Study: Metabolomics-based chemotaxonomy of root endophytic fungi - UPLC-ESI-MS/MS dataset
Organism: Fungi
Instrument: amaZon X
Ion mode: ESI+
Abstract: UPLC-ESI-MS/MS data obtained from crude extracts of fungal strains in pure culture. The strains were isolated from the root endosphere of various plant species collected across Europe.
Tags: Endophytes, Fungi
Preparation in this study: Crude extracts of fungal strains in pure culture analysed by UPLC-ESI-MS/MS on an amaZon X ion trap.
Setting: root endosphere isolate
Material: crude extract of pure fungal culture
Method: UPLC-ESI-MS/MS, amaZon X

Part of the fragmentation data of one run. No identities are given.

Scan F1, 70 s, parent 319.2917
m/z, intensity
302.103, 18
301.086, 100
300.217, 6
299.231, 19
284.052, 19
283.045, 88
282.697, 3
268.009, 3
266.987, 17
265.067, 10
257.097, 12
255.058, 7
248.966, 10
232.011, 5
230.966, 22
216.999, 6
215.060, 3
204.994, 6
187.008, 3

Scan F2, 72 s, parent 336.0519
m/z, intensity
330.950, 5
330.019, 4
324.084, 4
319.895, 4
319.216, 5
317.900, 8
317.024, 11
316.014, 21
312.660, 5
305.973, 5
305.090, 4
304.036, 30
297.991, 3
293.818, 4
293.078, 4
291.898, 4
290.842, 4
290.039, 22
283.928, 5
277.954, 8
277.008, 16
275.976, 100
271.183, 4
258.057, 3
245.139, 3
243.086, 5
238.871, 4
237.912, 5
232.002, 4
223.946, 8
211.880, 4
208.065, 3
207.012, 10
205.970, 58
162.998, 4
151.891, 3

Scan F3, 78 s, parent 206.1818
m/z, intensity
148.991, 100
122.959, 31
121.145, 17

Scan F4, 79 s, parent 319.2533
m/z, intensity
302.056, 18
301.054, 100
299.170, 11
284.062, 14
283.055, 81
267.005, 20
265.045, 6
257.081, 11
255.130, 4
248.989, 10
233.047, 3
232.000, 4
230.996, 32
217.002, 7
214.990, 4
205.020, 4
203.005, 5
187.011, 5

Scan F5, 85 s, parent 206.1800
m/z, intensity
187.803, 100
187.011, 6
148.865, 47

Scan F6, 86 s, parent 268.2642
m/z, intensity
265.825, 22
256.928, 26
255.866, 21
250.976, 45
250.039, 44
248.998, 100
248.104, 42
247.937, 51
245.780, 13
243.022, 17
240.304, 13
237.992, 26
235.995, 28
233.915, 13
232.920, 21
232.103, 13
231.099, 32
224.969, 37
210.086, 17
208.931, 39
207.841, 27
207.093, 30
203.154, 13
202.942, 16
194.073, 20
191.153, 12
189.018, 20
174.859, 12
166.070, 13
161.004, 15
141.959, 12
140.959, 15
138.982, 17
135.991, 15
118.978, 23
111.107, 27

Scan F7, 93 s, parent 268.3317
m/z, intensity
259.991, 24
257.246, 64
254.963, 33
252.866, 29
251.051, 33
249.975, 44
248.934, 89
248.119, 21
242.803, 35
238.824, 20
237.045, 21
235.033, 19
233.110, 44
231.020, 100
230.753, 29
223.971, 37
221.891, 18
221.131, 61
218.936, 21
209.043, 24
207.928, 93
207.111, 24
204.987, 26
191.078, 23
188.982, 16
183.053, 19
172.960, 18
165.016, 23
161.090, 17
152.199, 20
138.022, 17
137.049, 28
123.113, 17
111.980, 20
111.129, 70
109.102, 57

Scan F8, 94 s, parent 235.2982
m/z, intensity
217.046, 22
215.045, 8
207.903, 5
207.137, 24
205.057, 14
203.016, 41
201.044, 8
193.022, 16
191.075, 71
189.968, 11
189.058, 100
188.042, 4
185.023, 35
179.113, 11
176.018, 29
175.053, 47
174.060, 8
173.027, 7
165.119, 8
162.147, 4
161.016, 12
159.992, 5
159.065, 91
157.018, 29
151.095, 4
150.965, 15
147.053, 22
144.113, 6
138.975, 41
134.994, 7
133.102, 12
131.023, 29
129.077, 8
119.102, 7
117.066, 6
109.022, 5

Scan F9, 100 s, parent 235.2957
m/z, intensity
219.042, 7
217.051, 26
215.083, 7
207.060, 33
205.097, 20
203.052, 56
201.069, 10
193.104, 19
191.098, 80
189.934, 16
189.040, 100
185.034, 46
179.019, 7
178.854, 7
177.073, 6
176.080, 50
175.079, 74
172.980, 8
167.024, 9
165.108, 16
161.070, 16
159.078, 93
157.071, 32
151.015, 33
149.056, 11
147.090, 38
144.062, 8
142.046, 18
138.985, 67
135.084, 10
133.120, 13
131.049, 27
129.959, 8
119.030, 7
117.149, 7
105.099, 12

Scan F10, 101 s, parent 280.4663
m/z, intensity
263.135, 19
262.104, 13
261.048, 29
251.983, 20
249.928, 16
247.073, 11
245.170, 19
243.177, 24
237.947, 10
232.807, 7
224.018, 13
222.022, 7
219.022, 7
209.025, 8
202.075, 8
197.116, 8
188.945, 8
182.060, 16
180.025, 100
179.112, 13
177.139, 8
166.937, 10
165.074, 10
161.206, 10
153.963, 11
152.991, 9
151.060, 8
149.042, 10
147.914, 11
145.089, 13
135.033, 8
125.039, 10
122.982, 20
121.103, 12
112.067, 7
109.039, 11

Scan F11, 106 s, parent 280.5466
m/z, intensity
263.049, 18
262.071, 12
261.314, 8
261.090, 12
255.945, 6
250.901, 5
243.031, 8
237.022, 6
235.230, 8
231.001, 6
224.877, 5
221.023, 5
220.002, 9
219.004, 10
206.995, 5
195.121, 5
190.974, 5
189.002, 6
185.024, 5
182.032, 13
181.048, 14
180.025, 100
179.011, 7
168.917, 5
167.021, 6
165.044, 5
161.058, 5
153.026, 5
149.061, 5
135.855, 5
135.116, 14
133.000, 9
123.147, 5
121.112, 5
109.051, 6
107.107, 4

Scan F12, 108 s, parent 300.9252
m/z, intensity
284.102, 4
283.075, 100
282.090, 5
281.013, 5
280.780, 3
265.090, 14
257.130, 5
255.119, 6
241.979, 12
217.000, 10
214.993, 3
213.013, 3
187.118, 5

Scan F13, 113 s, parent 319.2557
m/z, intensity
302.061, 14
301.067, 100
300.201, 6
299.234, 14
284.021, 16
283.061, 64
267.046, 15
265.009, 6
257.075, 9
255.083, 7
249.023, 9
232.041, 5
230.961, 21
217.004, 6
188.986, 3

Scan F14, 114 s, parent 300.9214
m/z, intensity
284.091, 6
283.051, 100
282.049, 4
280.983, 9
265.026, 17
255.041, 4
242.029, 6
241.000, 4
231.009, 3
217.192, 3
217.004, 14
214.996, 6
186.962, 5

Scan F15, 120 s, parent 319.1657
m/z, intensity
302.059, 13
301.058, 100
300.027, 3
299.183, 22
284.038, 13
283.053, 79
275.091, 4
267.006, 19
265.016, 10
258.129, 4
257.097, 8
255.058, 5
249.013, 11
231.968, 4
231.002, 31
217.022, 8
215.048, 4
205.018, 5
203.032, 4
187.034, 5

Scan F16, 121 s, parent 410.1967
m/z, intensity
399.366, 7
393.009, 13
392.242, 7
391.878, 8
391.236, 9
387.671, 9
383.312, 7
383.122, 6
374.109, 11
368.008, 9
355.003, 6
349.887, 7
349.029, 7
336.035, 13
334.115, 16
296.077, 6
289.075, 39
288.706, 16
285.113, 15
284.107, 21
283.106, 100
271.194, 8
259.102, 12
245.059, 7
241.027, 6
217.108, 15
205.210, 12
203.147, 14
191.027, 14
190.026, 69
177.156, 9
163.097, 17
162.030, 39
151.118, 6
135.068, 7
134.061, 9

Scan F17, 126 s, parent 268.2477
m/z, intensity
257.181, 30
251.047, 55
250.833, 17
250.092, 54
249.131, 49
248.964, 100
248.199, 64
247.972, 55
244.866, 23
238.969, 19
238.000, 65
235.022, 18
233.210, 36
233.007, 38
231.139, 23
224.933, 87
219.928, 58
219.038, 29
211.011, 36
209.054, 32
207.030, 57
205.923, 36
201.928, 22
191.014, 19
181.053, 20
173.022, 25
165.026, 17
163.105, 29
159.053, 26
156.991, 19
151.058, 33
137.037, 29
135.970, 29
124.997, 30
123.075, 36
121.147, 17

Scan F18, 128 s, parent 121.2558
m/z, intensity
117.928, 100

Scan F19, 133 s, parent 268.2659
m/z, intensity
258.160, 12
254.928, 11
251.897, 12
251.198, 18
251.061, 52
250.053, 24
249.165, 26
248.915, 100
248.161, 74
246.276, 11
245.929, 9
244.178, 18
240.741, 11
239.943, 26
232.986, 15
231.117, 29
230.935, 24
220.936, 19
213.990, 10
209.038, 48
207.056, 33
203.063, 29
200.959, 10
190.022, 12
187.959, 14
185.183, 12
182.148, 48
180.917, 12
161.084, 9
155.866, 12
149.005, 16
135.946, 11
124.927, 25
123.051, 17
121.080, 10
106.929, 19

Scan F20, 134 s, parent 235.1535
m/z, intensity
218.973, 6
217.084, 20
215.961, 22
215.028, 11
207.031, 30
205.172, 20
203.018, 53
201.096, 6
192.963, 14
191.019, 74
189.059, 100
187.056, 6
185.050, 44
179.053, 11
176.075, 30
175.023, 61
174.025, 59
173.024, 12
165.025, 12
163.033, 13
161.027, 15
159.058, 93
157.070, 20
151.045, 18
149.069, 7
147.035, 27
143.841, 6
142.047, 5
141.051, 11
139.005, 40
135.020, 11
130.913, 11
130.074, 7
119.057, 10
117.015, 8
105.042, 6

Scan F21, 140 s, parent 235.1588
m/z, intensity
219.100, 6
217.029, 30
216.024, 12
215.020, 8
207.042, 29
206.060, 12
205.039, 19
203.030, 76
202.052, 8
193.032, 30
191.045, 92
189.957, 12
189.017, 87
184.992, 45
179.064, 10
176.080, 32
175.080, 87
174.007, 33
173.031, 29
164.957, 8
160.993, 17
159.064, 100
157.106, 59
151.054, 13
149.016, 12
147.044, 40
144.126, 8
142.009, 8
139.965, 7
139.026, 44
133.080, 6
131.037, 13
123.101, 6
119.042, 18
117.088, 11
105.029, 6

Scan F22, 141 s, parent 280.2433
m/z, intensity
278.741, 9
262.159, 19
261.924, 10
261.124, 51
259.965, 11
248.921, 19
245.152, 22
244.901, 10
243.195, 33
241.746, 9
236.764, 8
223.007, 12
210.084, 11
204.884, 11
196.977, 8
196.194, 11
188.072, 8
180.943, 9
179.998, 100
179.093, 8
177.898, 9
176.114, 9
173.060, 10
167.966, 9
153.012, 22
149.065, 20
147.949, 13
146.918, 9
139.141, 9
138.002, 10
137.049, 17
133.050, 12
123.063, 14
121.026, 9
120.049, 17
111.968, 12

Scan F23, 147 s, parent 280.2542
m/z, intensity
263.295, 7
262.093, 13
261.002, 20
260.026, 14
256.272, 7
251.967, 12
249.092, 13
248.049, 10
245.105, 27
243.077, 7
242.209, 6
238.782, 14
234.877, 7
230.900, 10
230.017, 8
221.067, 7
219.089, 10
202.057, 9
200.953, 10
195.003, 8
187.042, 10
182.058, 15
179.960, 100
179.092, 7
175.074, 8
167.050, 7
153.007, 18
151.098, 15
148.032, 7
134.834, 7
125.036, 12
123.099, 8
122.052, 7
111.013, 13
108.080, 9
105.046, 9

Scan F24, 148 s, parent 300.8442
m/z, intensity
284.090, 5
283.040, 100
281.049, 13
265.033, 13
242.025, 9
241.034, 5
227.074, 5
216.958, 11
214.966, 4
187.028, 5
111.097, 3
109.074, 3

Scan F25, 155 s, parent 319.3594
m/z, intensity
302.076, 16
301.060, 100
299.199, 12
284.061, 19
283.035, 73
266.979, 19
265.048, 8
257.070, 8
255.056, 5
249.023, 9
232.065, 5
230.994, 30
216.979, 8
215.088, 4
205.020, 5
203.022, 3
187.013, 4

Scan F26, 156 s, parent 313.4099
m/z, intensity
309.023, 24
302.065, 19
296.042, 82
295.079, 100
294.355, 19
294.052, 68
286.180, 32
280.013, 53
277.197, 37
275.931, 21
271.906, 20
269.768, 28
269.178, 19
268.178, 36
267.074, 33
266.014, 52
258.080, 29
257.189, 69
255.960, 24
252.931, 44
251.926, 47
238.076, 82
237.181, 64
219.157, 29
190.996, 37
177.147, 33
172.108, 64
161.156, 29
151.178, 41
139.029, 23
138.084, 22
136.994, 63
126.053, 19
111.052, 24
109.049, 43
107.020, 33

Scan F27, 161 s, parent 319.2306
m/z, intensity
302.100, 15
301.058, 100
300.253, 4
299.207, 15
284.073, 12
283.073, 79
266.965, 15
265.054, 8
258.112, 3
257.083, 10
255.055, 3
248.980, 8
231.976, 7
231.019, 28
217.042, 8
204.973, 6
187.025, 4

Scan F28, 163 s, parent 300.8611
m/z, intensity
284.097, 4
283.025, 100
282.227, 4
281.068, 13
265.061, 18
254.935, 5
245.103, 3
243.039, 4
242.026, 11
241.036, 4
216.992, 12
186.977, 3
181.048, 4
122.996, 3

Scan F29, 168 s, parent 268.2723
m/z, intensity
261.865, 18
257.838, 14
251.100, 52
250.896, 30
250.063, 31
249.138, 89
248.864, 15
248.275, 18
248.047, 100
240.959, 20
238.963, 28
235.866, 16
235.206, 27
233.906, 46
233.102, 17
231.141, 32
227.024, 11
224.998, 33
221.015, 22
219.116, 13
214.115, 15
213.116, 12
209.065, 22
207.048, 10
206.807, 13
203.983, 13
181.940, 12
150.053, 24
145.928, 11
139.013, 10
137.114, 17
132.991, 13
123.040, 15
121.928, 14
118.834, 11
109.146, 13

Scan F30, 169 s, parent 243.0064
m/z, intensity
223.968, 6
223.016, 27
214.025, 4
210.980, 100
196.921, 3
182.996, 76
180.975, 46
168.980, 15
166.995, 8
153.049, 4

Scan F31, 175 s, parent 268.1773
m/z, intensity
257.991, 11
257.093, 51
251.186, 17
251.014, 40
249.239, 16
249.014, 100
248.059, 42
239.111, 41
237.945, 16
236.031, 18
233.835, 25
233.217, 20
231.168, 13
225.109, 45
224.083, 19
222.740, 14
221.106, 17
220.900, 31
218.960, 13
215.116, 20
213.035, 16
208.097, 15
206.014, 23
205.044, 16
195.038, 15
183.169, 14
179.070, 17
169.803, 13
164.987, 24
164.050, 12
159.865, 11
159.116, 12
152.053, 12
136.006, 19
108.928, 10

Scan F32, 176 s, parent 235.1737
m/z, intensity
224.086, 7
217.026, 41
215.055, 9
207.048, 21
205.974, 5
205.019, 13
203.019, 43
202.060, 5
201.014, 7
193.021, 33
191.087, 61
189.868, 11
189.072, 100
188.000, 8
184.981, 42
179.021, 18
176.065, 46
175.071, 67
173.999, 13
172.981, 11
165.043, 7
160.975, 11
159.028, 77
157.055, 41
153.092, 9
150.982, 12
148.972, 8
147.057, 21
143.982, 6
141.000, 6
139.014, 41
135.177, 6
133.069, 9
131.040, 19
119.086, 15
117.028, 18

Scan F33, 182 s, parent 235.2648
m/z, intensity
218.999, 6
216.999, 23
216.014, 6
207.034, 27
204.924, 8
203.045, 41
202.162, 7
200.910, 14
193.045, 18
192.070, 6
191.063, 75
189.982, 15
189.071, 100
185.053, 45
179.062, 13
177.035, 9
176.003, 16
175.065, 57
173.046, 6
165.002, 8
160.985, 10
159.027, 81
157.062, 30
151.091, 11
148.967, 6
147.029, 40
144.077, 8
142.089, 5
139.004, 31
136.946, 8
135.088, 9
133.024, 8
131.003, 29
122.835, 6
117.028, 20
105.060, 12

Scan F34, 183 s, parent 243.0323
m/z, intensity
223.951, 6
223.000, 24
213.994, 4
210.986, 10
198.993, 9
190.974, 6
182.995, 100
181.982, 3
180.941, 74
167.018, 8
164.988, 8
154.965, 3
152.996, 12
151.028, 4
140.930, 3

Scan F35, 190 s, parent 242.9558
m/z, intensity
223.989, 4
223.032, 19
210.937, 4
205.118, 3
199.056, 6
190.985, 3
183.000, 100
181.974, 5
180.967, 53
167.026, 9
165.017, 4
153.024, 5
140.980, 4

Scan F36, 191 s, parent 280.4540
m/z, intensity
275.955, 9
267.819, 9
263.133, 28
261.830, 16
261.108, 14
252.879, 12
252.147, 12
248.926, 20
248.006, 14
245.137, 10
237.071, 8
235.001, 10
229.866, 9
224.037, 9
219.935, 11
218.981, 14
216.934, 8
207.895, 10
204.993, 8
203.056, 10
196.025, 19
194.897, 11
181.971, 17
179.994, 100
176.988, 13
166.960, 11
163.085, 18
153.022, 23
151.083, 9
149.042, 16
148.041, 10
147.071, 18
138.079, 11
137.110, 10
123.056, 12
121.074, 11

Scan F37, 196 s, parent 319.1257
m/z, intensity
302.052, 15
301.052, 100
300.202, 5
299.200, 25
284.055, 11
283.057, 75
267.000, 18
265.031, 8
261.008, 3
257.046, 13
255.082, 9
248.964, 7
231.007, 33
217.029, 9
204.990, 7
202.982, 4
187.093, 4

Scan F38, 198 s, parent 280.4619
m/z, intensity
276.889, 8
265.991, 6
263.264, 5
263.062, 14
261.928, 19
261.075, 26
252.117, 6
250.836, 5
248.845, 6
247.991, 12
245.077, 5
243.094, 10
234.996, 6
233.928, 6
232.994, 5
219.048, 7
208.953, 11
204.823, 8
181.964, 26
180.948, 5
179.957, 100
175.049, 9
173.056, 9
162.992, 7
153.977, 8
153.062, 10
149.180, 5
148.913, 8
148.003, 6
138.084, 5
136.929, 5
131.019, 5
129.084, 6
121.115, 11
112.008, 5
107.140, 6

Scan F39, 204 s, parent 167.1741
m/z, intensity
156.928, 44
146.990, 32
138.961, 100
123.017, 8

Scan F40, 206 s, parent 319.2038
m/z, intensity
302.020, 15
301.071, 100
300.242, 5
299.335, 5
299.111, 8
284.086, 13
283.032, 67
268.004, 3
267.012, 16
266.052, 3
265.028, 5
258.006, 3
257.111, 8
255.092, 6
248.948, 9
232.003, 5
230.991, 31
218.903, 5
217.007, 6
186.934, 4
